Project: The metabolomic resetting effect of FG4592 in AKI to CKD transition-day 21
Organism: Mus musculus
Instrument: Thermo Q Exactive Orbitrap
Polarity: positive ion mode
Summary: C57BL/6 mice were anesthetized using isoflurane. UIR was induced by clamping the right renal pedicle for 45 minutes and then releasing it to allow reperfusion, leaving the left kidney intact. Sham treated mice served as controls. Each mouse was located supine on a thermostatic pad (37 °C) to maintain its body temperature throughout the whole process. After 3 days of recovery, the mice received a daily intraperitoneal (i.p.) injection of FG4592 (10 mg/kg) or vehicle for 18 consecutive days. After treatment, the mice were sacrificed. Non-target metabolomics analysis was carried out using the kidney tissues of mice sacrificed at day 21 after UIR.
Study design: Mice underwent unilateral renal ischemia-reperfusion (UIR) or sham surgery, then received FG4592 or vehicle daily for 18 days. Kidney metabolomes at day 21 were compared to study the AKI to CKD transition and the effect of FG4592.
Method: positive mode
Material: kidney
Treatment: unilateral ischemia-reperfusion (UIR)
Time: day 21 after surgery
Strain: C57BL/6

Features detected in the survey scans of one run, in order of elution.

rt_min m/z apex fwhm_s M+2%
5.78 220.1 2.9e5 9 -
5.78 148.1 2.6e5 13 -
5.78 117.1 2.5e5 10 -
5.78 277.1 2.4e5 27 -
5.81 131.1 2.2e6 6 -
5.81 172.1 1.3e6 6 -
5.81 128.1 1.0e6 27 -
5.81 183.0 7.1e5 9 -
5.81 129.1 4.1e5 12 -
5.81 193.1 2.1e5 27 -
5.81 99.0 1.7e5 68 -
5.83 121.1 2.1e6 8 -
5.83 267.1 1.6e6 6 -
5.83 194.1 1.0e6 5 -
5.83 290.2 9.1e5 6 -
5.83 240.1 6.7e5 6 -
5.83 153.0 6.5e5 6 -
5.83 140.1 3.1e5 11 -
5.83 125.1 1.9e5 9 -
5.83 178.1 1.8e5 9 -
5.86 145.0 1.2e6 18 -
5.86 146.1 8.1e5 6 -
5.86 172.1 6.5e5 6 -
5.86 208.1 5.7e5 14 -
5.86 285.1 3.0e5 12 -
5.86 133.1 2.5e5 4 -
5.86 137.1 2.4e5 11 -
5.89 171.1 2.1e6 8 -
5.89 102.1 1.7e6 12 -
5.89 127.0 1.5e6 4 -
5.89 302.2 1.4e6 8 -
5.89 123.1 1.4e6 12 -
5.89 167.1 8.4e5 8 -
5.89 144.1 5.4e5 31 -
5.89 114.1 4.4e5 79 -
5.89 120.1 4.0e5 35 -
5.89 99.1 2.8e5 14 -
5.89 155.1 1.9e5 18 -
5.89 160.1 1.9e5 35 -
5.91 146.1 1.8e6 6 -
5.91 311.1 9.7e5 6 -
5.91 136.1 6.6e5 17 -
5.91 167.1 5.8e5 9 -
5.91 117.1 2.2e5 8 -
5.91 436.3 1.8e5 20 -
5.91 181.1 1.7e5 6 -
5.94 297.1 1.2e6 8 -
5.94 129.1 4.5e5 6 -
5.94 151.1 3.6e5 5 -
5.94 168.1 1.9e5 22 -
5.94 171.1 1.7e5 18 -
5.96 194.1 1.2e6 9 -
5.96 144.1 8.9e5 6 -
5.96 230.1 2.7e5 11 -
5.96 222.1 2.5e5 86 -
5.96 153.1 2.4e5 8 -
5.96 98.1 2.2e5 11 -
5.96 222.1 2.0e5 11 -
5.96 174.1 2.0e5 8 -
5.96 117.1 1.8e5 8 -
5.99 384.1 1.7e6 6 -
5.99 298.1 1.3e6 8 -
5.99 187.1 3.0e5 15 -
5.99 252.1 2.8e5 6 -
5.99 160.1 2.8e5 18 -
5.99 154.0 2.3e5 20 -
5.99 154.1 2.0e5 29 -
6.01 240.2 2.2e6 6 -
6.01 171.1 2.0e6 11 -
6.01 195.1 1.7e6 6 -
6.01 102.1 1.6e6 8 -
6.01 312.1 1.4e6 6 -
6.01 217.1 8.5e5 5 -
6.01 224.1 7.9e5 11 -
6.01 220.1 7.2e5 8 -
6.01 111.1 6.7e5 58 -
6.01 250.0 5.9e5 8 -
6.01 90.5 5.8e5 50 -
6.01 223.1 5.4e5 64 -
6.01 227.1 5.3e5 6 -
6.01 107.1 4.5e5 8 -
6.01 273.2 4.2e5 9 -
6.01 180.1 3.7e5 8 -
6.01 140.1 3.3e5 49 -
6.01 153.1 2.3e5 22 -
6.01 181.1 2.2e5 14 -
6.01 245.1 1.6e5 9 -
6.04 342.1 2.8e6 8 -
6.04 382.1 1.5e6 8 -
6.04 199.2 8.0e5 47 -
6.04 129.1 5.0e5 9 -
6.04 163.0 2.4e5 59 -
6.04 182.1 2.4e5 18 -
6.04 156.1 1.7e5 17 -
6.04 211.1 1.6e5 17 -
6.06 242.1 3.0e6 6 -
6.06 221.1 2.7e6 6 -
6.06 190.0 1.2e6 30 -
6.06 202.1 8.5e5 8 -
6.06 183.0 6.4e5 9 -
6.06 188.1 5.8e5 4 -
6.06 184.1 3.7e5 8 -
6.09 166.1 1.6e6 21 -
6.09 113.0 1.3e6 6 -
6.09 237.1 3.2e5 21 -
6.09 238.0 1.8e5 8 -
6.09 236.1 1.7e5 17 -
6.11 184.2 1.1e6 6 -
6.11 196.1 5.5e5 6 20
6.11 192.1 3.0e5 18 -
6.11 279.1 3.0e5 15 -
6.11 318.2 2.6e5 6 -
6.14 485.4 2.1e6 6 -
6.14 128.1 9.2e5 12 -
6.14 391.3 7.2e5 17 -
6.14 120.1 3.2e5 47 -
6.14 156.0 3.2e5 14 -
6.14 110.5 2.0e5 11 -
6.14 190.1 1.9e5 9 -
6.14 211.1 1.9e5 6 -
6.14 168.1 1.7e5 12 -
6.16 324.2 3.0e6 43 -
6.16 127.0 1.4e6 31 -
6.16 200.0 1.4e6 96 -
6.16 104.1 1.1e6 31 -
6.16 104.1 8.1e5 32 -
6.16 107.1 4.6e5 8 -
6.16 172.1 2.7e5 12 -
6.16 174.1 2.6e5 35 -
6.16 182.1 1.8e5 9 -
6.16 100.1 1.7e5 15 -
6.19 178.1 1.5e6 6 -
6.19 158.1 5.3e5 11 -
6.19 376.1 4.0e5 5 -
6.19 88.1 2.8e5 9 -
6.19 189.1 2.4e5 6 -
6.19 165.1 2.1e5 6 -
6.22 136.1 6.4e5 8 -
6.22 117.1 2.5e5 15 -
6.22 139.0 2.1e5 26 -
6.22 141.1 1.7e5 15 -
6.24 170.0 1.3e6 380 -
6.24 172.0 9.2e5 287 -
6.24 170.1 7.3e5 6 -
6.24 107.1 5.3e5 25 -
6.24 529.3 4.5e5 6 -
6.24 151.1 4.4e5 18 -
6.24 168.1 1.7e5 11 -
6.24 211.1 1.6e5 6 -
6.27 101.1 1.8e6 57 -
6.27 145.0 1.1e6 383 -
6.27 136.1 2.5e5 6 -
6.27 220.1 1.8e5 11 -
6.29 303.2 2.8e6 6 -
6.29 171.1 2.0e6 8 -
6.29 116.1 1.2e6 37 -
6.29 128.1 8.5e5 6 -
6.29 260.1 5.6e5 8 -
6.29 167.0 4.4e5 32 -
6.29 129.1 3.9e5 9 -
6.29 255.1 2.8e5 5 -
6.29 176.1 2.0e5 12 -
6.29 182.1 2.0e5 18 -
6.29 154.1 1.9e5 15 -
6.32 102.1 1.6e6 5 -
6.32 130.1 6.6e5 31 -
6.32 138.1 4.0e5 28 -
6.32 160.1 2.0e5 20 -
6.32 185.1 1.9e5 35 -
6.34 144.1 7.5e5 8 -
6.34 151.1 7.1e5 12 -
6.34 185.1 3.3e5 6 -
6.34 206.1 3.2e5 31 -
6.34 252.2 1.8e5 28 -
6.37 229.2 6.7e5 8 -
6.37 129.1 4.6e5 18 -
6.37 151.1 3.9e5 8 -
6.37 256.8 3.1e5 5 -
6.37 157.0 2.4e5 72 -
6.37 169.1 2.4e5 37 -
6.37 137.1 2.3e5 15 -
6.37 133.1 2.3e5 6 -
6.40 155.0 2.1e6 8 -
6.40 523.3 1.5e6 5 -
6.40 159.0 9.5e5 6 -
6.40 487.4 2.8e5 5 -
6.40 153.1 2.1e5 12 -
6.42 204.1 2.3e6 6 -
6.42 127.0 1.3e6 22 -
6.42 113.0 1.3e6 6 -
6.42 123.1 1.2e6 12 -
6.42 104.1 1.2e6 21 -
6.42 128.1 9.6e5 11 -
6.42 121.0 8.0e5 8 -
6.42 258.2 4.9e5 5 -
6.42 247.1 4.4e5 6 -
6.42 196.1 2.7e5 5 -
6.42 110.5 1.9e5 12 -
6.42 226.1 1.9e5 12 -
6.42 122.1 1.9e5 38 -
